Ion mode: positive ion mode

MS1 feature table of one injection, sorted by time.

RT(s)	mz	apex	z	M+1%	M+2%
235	563.848	1.8e4	-	-	-
235	558.839	1.4e4	2	63	-
235	559.092	1.2e4	-	-	-
235	549.337	9.4e3	-	-	-
235	558.352	8.0e3	-	-	-
235	737.455	7.0e3	3	149	-
235	746.441	6.5e3	3	120	-
235	549.589	5.5e3	-	-	-
235	565.093	4.7e3	-	-	-
235	564.594	2.3e4	-	-	-
235	782.563	8.5e3	-	-	-
235	752.474	8.0e3	-	-	-
235	765.124	7.5e3	-	-	-
235	759.577	6.2e3	-	-	-
235	574.353	8.8e4	1	30	-
235	757.807	7.9e4	3	114	-
235	574.104	7.3e4	2	73	-
235	573.617	4.3e4	-	-	-
235	568.859	3.6e4	-	-	-
235	759.461	3.4e4	3	103	-
235	568.609	3.0e4	2	73	-
235	574.855	2.3e4	-	-	-
235	570.097	1.6e4	1	56	-
235	569.846	1.5e4	2	63	-
235	589.598	1.0e4	-	-	-
235	560.345	1.0e4	-	-	-
235	569.361	9.7e3	-	-	-
235	589.844	9.7e3	-	-	-
235	560.094	7.7e3	2	71	-
236	575.602	2.7e4	-	-	-
236	575.855	1.8e4	-	-	-
236	600.855	1.0e4	-	-	-
236	576.102	6.6e3	-	-	-
236	761.444	6.5e3	3	81	-
236	576.831	5.4e3	-	-	-
236	787.598	4.7e3	-	-	-
236	585.112	8.0e4	2	75	-
236	772.483	7.8e4	3	122	-
236	584.623	4.7e4	-	-	-
236	579.866	4.1e4	-	-	-
236	579.612	3.4e4	2	74	-
236	774.135	3.1e4	3	119	-
236	585.861	2.5e4	-	-	-
236	581.104	1.5e4	-	-	-
236	580.852	1.5e4	2	77	-
236	571.350	1.2e4	-	-	-
236	600.606	1.1e4	2	53	-
236	580.367	1.1e4	-	-	-
236	571.602	6.6e3	-	-	-
236	776.126	6.6e3	-	-	-
236	908.737	5.8e3	-	-	-
236	590.337	5.1e3	-	-	-
236	586.857	2.0e4	-	-	-
236	601.346	6.9e3	-	-	-
236	567.093	6.0e3	-	-	-
236	780.549	6.0e3	-	-	-
236	587.838	5.5e3	-	-	-
236	477.090	5.5e3	-	-	-
236	766.813	5.2e3	3	159	-
236	587.585	5.1e3	-	-	-
236	596.117	9.3e4	2	74	-
236	787.156	7.9e4	3	122	-
236	595.631	5.8e4	-	-	-
236	590.872	4.9e4	-	-	-
236	590.620	4.0e4	2	77	-
236	788.811	3.3e4	3	111	-
236	596.867	3.1e4	2	107	-
236	591.860	1.7e4	2	61	-
236	592.111	1.6e4	1	58	-
236	591.373	1.6e4	-	-	-
236	582.354	1.3e4	-	-	-
236	611.613	1.2e4	2	51	-
236	582.107	1.0e4	2	88	-
236	480.698	7.5e3	-	-	-
236	794.467	7.3e3	-	-	-
236	598.843	6.7e3	-	-	-
236	480.493	6.6e3	-	-	-
236	782.161	5.2e3	-	-	-
236	481.700	5.0e3	-	-	-
237	597.614	3.7e4	-	-	-
237	489.502	1.4e4	-	-	-
237	486.103	9.6e3	-	-	-
237	485.896	9.1e3	-	-	-
237	488.515	8.9e3	-	-	-
237	796.496	8.0e3	3	83	-
237	490.297	7.7e3	-	-	-
237	805.145	7.6e3	-	-	-
237	781.817	7.4e3	-	-	-
237	612.353	7.1e3	-	-	-
237	484.911	6.3e3	-	-	-
237	589.356	6.2e3	-	-	-
237	578.098	5.8e3	-	-	-
237	598.593	5.5e3	-	-	-
237	602.594	4.7e3	-	-	-
237	801.833	8.9e4	3	122	-
237	606.635	7.1e4	-	-	-
237	601.877	5.1e4	-	-	-
237	601.626	4.0e4	2	81	-
237	607.875	4.0e4	2	98	-
237	803.485	3.8e4	3	125	-
237	603.117	1.8e4	-	-	-
237	602.866	1.7e4	2	73	-
237	489.301	1.4e4	-	-	-
237	602.379	1.3e4	-	-	-
237	785.475	1.1e4	-	-	-
237	593.615	9.8e3	-	-	-
237	589.109	8.4e3	-	-	-
237	489.703	8.2e3	-	-	-
237	485.110	7.2e3	-	-	-
237	609.600	6.9e3	-	-	-
237	609.850	6.6e3	-	-	-
237	498.714	5.9e3	-	-	-
237	818.163	4.7e4	3	112	-
237	618.882	4.6e4	2	83	-
237	608.624	4.4e4	-	-	-
237	498.108	2.0e4	-	-	-
237	613.386	2.0e4	-	-	-
237	614.123	2.0e4	-	-	-
237	760.585	1.7e4	-	-	-
237	494.905	1.6e4	-	-	-
237	497.118	1.6e4	-	-	-
237	493.914	1.6e4	-	-	-
237	633.869	1.5e4	2	68	-
237	497.521	1.5e4	-	-	-
237	593.362	1.5e4	-	-	-
237	622.620	1.2e4	-	-	-
237	609.123	1.0e4	-	-	-
237	494.115	9.1e3	-	-	-
237	623.360	8.5e3	-	-	-
237	488.316	7.6e3	-	-	-
237	489.096	7.0e3	-	-	-
237	490.706	5.6e3	-	-	-
237	600.362	5.1e3	-	-	-
238	617.641	8.9e4	-	-	-
238	612.885	6.5e4	-	-	-
238	619.628	5.5e4	-	-	-
238	612.635	4.6e4	2	83	-
238	498.308	2.5e4	-	-	-
238	497.320	2.1e4	-	-	-
238	613.872	2.0e4	2	83	-
238	499.308	1.5e4	-	-	-
238	494.702	1.4e4	-	-	-
238	633.625	1.3e4	-	-	-
238	604.120	1.2e4	2	96	-
238	493.714	1.1e4	-	-	-
238	819.817	1.0e4	3	101	-
238	620.858	9.2e3	-	-	-
238	495.106	8.4e3	-	-	-
238	620.608	8.2e3	-	-	-
238	824.150	7.7e3	-	-	-
238	600.112	7.1e3	-	-	-
238	623.891	8.0e4	-	-	-
238	629.888	5.6e4	2	89	-
238	832.838	5.4e4	3	116	-
238	624.142	4.6e4	-	-	-
238	507.115	4.4e4	-	-	-
238	506.126	3.9e4	-	-	-
238	505.925	3.1e4	-	-	-
238	507.317	3.0e4	1	44	-
238	506.327	2.6e4	-	-	-
238	625.129	2.6e4	1	64	-
238	502.720	2.5e4	-	-	-
238	624.392	2.2e4	-	-	-
238	624.880	2.0e4	2	77	-
238	502.519	1.9e4	-	-	-
238	502.921	1.6e4	-	-	-
238	797.110	1.5e4	-	-	-
238	644.876	1.4e4	-	-	-
238	785.589	1.2e4	1	76	-
238	503.911	1.2e4	-	-	-
238	506.526	1.1e4	-	-	-
238	507.518	1.1e4	-	-	-
238	622.376	1.1e4	-	-	-
238	611.118	1.0e4	-	-	-
238	497.899	8.3e3	-	-	-
238	841.113	7.3e3	-	-	-
238	759.566	6.5e3	-	-	-
238	500.302	5.9e3	-	-	-
238	507.686	5.1e3	-	-	-
238	506.913	4.1e4	-	-	-
238	615.376	2.3e4	-	-	-
238	503.710	2.1e4	1	44	-
238	883.409	1.9e4	-	-	-
238	503.508	1.9e4	1	40	-
238	631.138	1.8e4	-	-	-
238	644.632	1.6e4	-	-	-
238	615.126	1.3e4	2	95	-
238	834.492	1.2e4	3	106	-
238	511.927	1.1e4	-	-	-
238	631.612	1.1e4	2	72	-
238	838.493	9.5e3	-	-	-
238	509.108	9.3e3	-	-	-
238	946.434	8.3e3	-	-	-
239	515.921	7.6e4	-	-	-
239	514.932	7.2e4	-	-	-
239	630.635	6.6e4	-	-	-
239	847.511	6.5e4	3	122	-
239	640.895	6.4e4	-	-	-
239	515.720	6.3e4	-	-	-
239	634.646	6.2e4	2	85	-
